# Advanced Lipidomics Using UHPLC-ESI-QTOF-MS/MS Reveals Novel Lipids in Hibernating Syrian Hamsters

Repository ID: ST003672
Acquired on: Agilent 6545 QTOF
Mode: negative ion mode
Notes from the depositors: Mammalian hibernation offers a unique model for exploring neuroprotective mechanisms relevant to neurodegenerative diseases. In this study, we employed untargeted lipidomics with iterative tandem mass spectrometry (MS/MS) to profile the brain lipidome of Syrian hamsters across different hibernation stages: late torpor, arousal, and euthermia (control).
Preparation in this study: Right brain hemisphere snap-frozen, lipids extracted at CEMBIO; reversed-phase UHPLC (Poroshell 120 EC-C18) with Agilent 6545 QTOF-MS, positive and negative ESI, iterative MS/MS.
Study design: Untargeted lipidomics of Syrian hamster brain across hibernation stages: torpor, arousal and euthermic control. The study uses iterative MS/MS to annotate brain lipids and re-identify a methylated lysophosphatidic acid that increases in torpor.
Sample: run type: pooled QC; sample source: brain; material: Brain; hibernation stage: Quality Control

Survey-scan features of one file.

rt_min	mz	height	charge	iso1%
12.01	622.476	2.5e3	-	-
12.01	710.566	1.5e3	-	-
12.01	809.598	1.4e3	-	-
12.02	942.634	6.2e3	1	58
12.02	683.593	5.2e3	-	-
12.02	481.425	4.1e3	1	34
12.02	1056.691	4.1e3	1	61
12.02	892.603	3.8e3	1	58
12.02	866.588	3.2e3	-	-
12.02	974.686	2.8e3	-	-
12.02	630.558	2.5e3	1	49
12.02	910.711	2.2e3	-	-
12.02	1094.952	2.2e3	-	-
12.02	734.592	2.2e3	1	54
12.02	1138.693	2.1e3	-	-
12.02	565.519	1.7e3	-	-
12.02	771.456	1.6e3	-	-
12.02	713.432	1.4e3	1	62
12.02	483.308	1.1e3	-	-
12.03	1028.767	5.8e3	1	71
12.03	337.234	3.9e3	-	-
12.03	656.574	2.1e3	-	-
12.03	1008.693	2.0e3	-	-
12.03	794.604	1.5e3	-	-
12.03	797.563	1.3e3	-	-
12.03	754.655	1.3e3	-	-
12.03	974.606	1.3e3	-	-
12.03	421.202	9.8e2	-	-
12.03	293.176	4.7e3	-	-
12.03	687.513	3.0e3	1	59
12.03	984.740	2.6e3	1	63
12.03	157.122	1.4e3	-	-
12.03	456.280	1.1e3	-	-
12.04	727.619	5.5e3	1	45
12.04	1010.757	5.0e3	1	71
12.04	701.602	3.9e3	1	50
12.04	964.705	3.2e3	1	61
12.04	664.622	2.6e3	-	-
12.04	752.604	2.3e3	-	-
12.04	821.593	2.2e3	-	-
12.04	596.541	1.9e3	-	-
12.04	936.674	1.9e3	-	-
12.04	693.565	1.7e3	-	-
12.04	978.751	1.5e3	1	76
12.04	407.186	1.4e3	-	-
12.04	757.627	1.3e3	-	-
12.04	864.574	1.2e3	-	-
12.04	555.348	1.1e3	-	-
12.04	878.589	1.0e3	-	-
12.05	579.515	6.0e3	1	42
12.05	796.666	5.8e3	1	52
12.05	1037.712	5.0e3	1	74
12.05	365.266	4.7e3	1	24
12.05	722.629	4.5e3	1	59
12.05	725.603	3.8e3	1	59
12.05	642.558	3.7e3	1	49
12.05	1036.772	3.5e3	1	73
12.05	700.596	3.4e3	-	-
12.05	699.587	3.3e3	-	-
12.05	698.588	3.2e3	-	-
12.05	720.578	3.0e3	1	60
12.05	632.597	2.8e3	1	49
12.05	382.376	2.8e3	-	-
12.05	938.689	2.6e3	1	63
12.05	1119.714	2.5e3	1	76
12.05	910.659	2.1e3	-	-
12.05	116.972	1.9e3	-	-
12.05	638.606	1.7e3	-	-
12.05	674.581	1.7e3	-	-
12.05	1201.718	1.6e3	-	-
12.05	457.275	1.4e3	-	-
12.05	998.748	1.3e3	-	-
12.05	823.595	1.2e3	-	-
12.05	717.010	1.2e3	-	-
12.05	529.273	1.1e3	-	-
12.05	359.030	1.0e3	-	-
12.05	753.567	1.0e3	-	-
12.06	511.016	5.2e3	-	-
12.06	593.019	4.2e3	-	-
12.06	636.593	4.0e3	1	49
12.06	897.671	2.9e3	-	-
12.06	675.022	2.6e3	-	-
12.06	331.263	2.0e3	-	-
12.06	672.571	1.9e3	-	-
12.06	551.025	1.9e3	-	-
12.06	441.033	1.8e3	-	-
12.06	593.550	1.6e3	-	-
12.06	799.012	1.4e3	-	-
12.06	183.004	9.2e2	-	-
12.07	621.473	6.0e3	-	-
12.07	709.608	3.9e3	-	-
12.07	891.712	2.1e3	-	-
12.07	682.591	1.9e3	-	-
12.07	537.487	1.8e3	-	-
12.07	1024.758	1.8e3	1	68
12.07	143.990	1.8e3	-	-
12.07	443.258	1.3e3	-	-
12.07	893.678	1.1e3	-	-
12.08	695.546	3.4e3	-	-
12.08	396.392	3.3e3	-	-
12.08	876.690	3.1e3	-	-
12.08	896.680	1.9e3	-	-
12.08	171.138	1.3e3	-	-
12.08	840.692	4.5e3	1	58
12.08	928.670	4.1e3	1	59
12.08	595.541	3.9e3	-	-
12.08	960.740	2.4e3	1	79
12.08	751.607	2.2e3	-	-
12.08	509.456	2.1e3	-	-
12.08	721.607	1.7e3	-	-
12.08	707.538	1.7e3	-	-
12.08	894.616	1.6e3	-	-
12.08	1060.685	1.5e3	-	-
12.08	903.688	1.4e3	-	-
12.08	974.658	1.3e3	-	-
12.09	1084.602	4.2e3	-	-
12.09	812.615	3.5e3	1	53
12.09	709.563	3.0e3	-	-
12.09	994.716	2.8e3	1	54
12.09	730.576	2.0e3	-	-
12.09	868.604	1.6e3	-	-
12.09	650.301	1.6e3	-	-
12.09	1026.755	1.5e3	-	-
12.09	854.574	1.4e3	-	-
12.09	815.552	1.3e3	-	-
12.09	724.581	1.2e3	-	-
12.09	936.580	1.2e3	-	-
12.09	896.552	1.0e3	-	-
12.10	1610.290	4.0e3	1	117
12.10	966.687	2.6e3	1	57
12.10	1110.947	2.3e3	1	65
12.10	786.605	2.0e3	1	60
12.10	817.640	1.9e3	-	-
12.10	926.706	1.8e3	-	-
12.10	936.740	1.5e3	-	-
12.10	611.525	1.5e3	-	-
12.10	306.217	1.4e3	-	-
12.10	1038.782	1.4e3	-	-
12.10	843.656	1.2e3	-	-
12.10	1132.706	1.2e3	-	-
12.10	732.304	1.1e3	-	-
12.11	1054.783	5.7e3	1	67
12.11	1154.689	2.9e3	1	61
12.11	906.603	2.7e3	1	53
12.11	1104.868	2.5e3	1	81
12.11	841.568	2.4e3	-	-
12.11	1118.884	2.3e3	1	67
12.11	944.657	2.2e3	-	-
12.11	1082.916	1.9e3	-	-
12.11	557.493	1.8e3	-	-
12.11	1196.677	1.7e3	-	-
12.11	1132.899	1.7e3	-	-
12.11	1138.852	1.6e3	-	-
12.11	1152.867	1.5e3	1	81
12.11	223.082	1.4e3	-	-
12.11	984.669	1.3e3	-	-
12.12	1085.606	2.3e3	-	-
12.12	814.549	2.3e3	-	-
12.12	278.186	1.6e3	-	-
12.12	1278.680	1.2e3	-	-
12.12	923.575	1.1e3	-	-
12.12	303.232	1.0e3	-	-
12.12	1192.620	1.0e3	-	-
12.12	499.274	1.0e3	-	-
12.12	730.289	9.9e2	-	-
12.13	1028.615	4.8e3	1	56
12.13	1110.618	2.3e3	1	56
12.13	962.757	2.0e3	1	55
12.13	867.597	2.0e3	-	-
12.13	648.286	1.9e3	-	-
12.13	551.503	1.7e3	-	-
12.13	523.472	1.7e3	-	-
12.13	288.029	1.7e3	-	-
12.13	1166.605	1.6e3	-	-
12.13	134.894	1.4e3	-	-
12.13	809.582	1.3e3	-	-
12.13	716.590	1.2e3	-	-
12.13	613.498	1.2e3	-	-
12.13	524.367	8.6e2	-	-
12.13	790.310	8.1e2	-	-
12.13	631.506	5.0e3	1	41
12.13	884.716	3.0e3	1	69
12.13	891.628	2.1e3	-	-
12.13	914.684	1.7e3	-	-
12.13	389.290	1.5e3	-	-
12.13	739.591	1.1e3	-	-
12.13	102.974	9.3e2	-	-
12.13	212.063	8.5e2	-	-
12.13	725.451	8.3e2	-	-
12.14	449.328	5.5e3	-	-
12.14	639.513	5.1e3	1	44
12.14	785.618	3.0e3	-	-
12.14	861.676	2.5e3	-	-
12.14	834.657	2.3e3	1	64
12.14	972.629	1.6e3	-	-
12.14	399.310	1.3e3	-	-
12.14	309.279	1.2e3	-	-
12.14	974.609	9.2e2	-	-
12.14	101.060	8.7e2	-	-
12.14	119.924	7.7e2	-	-
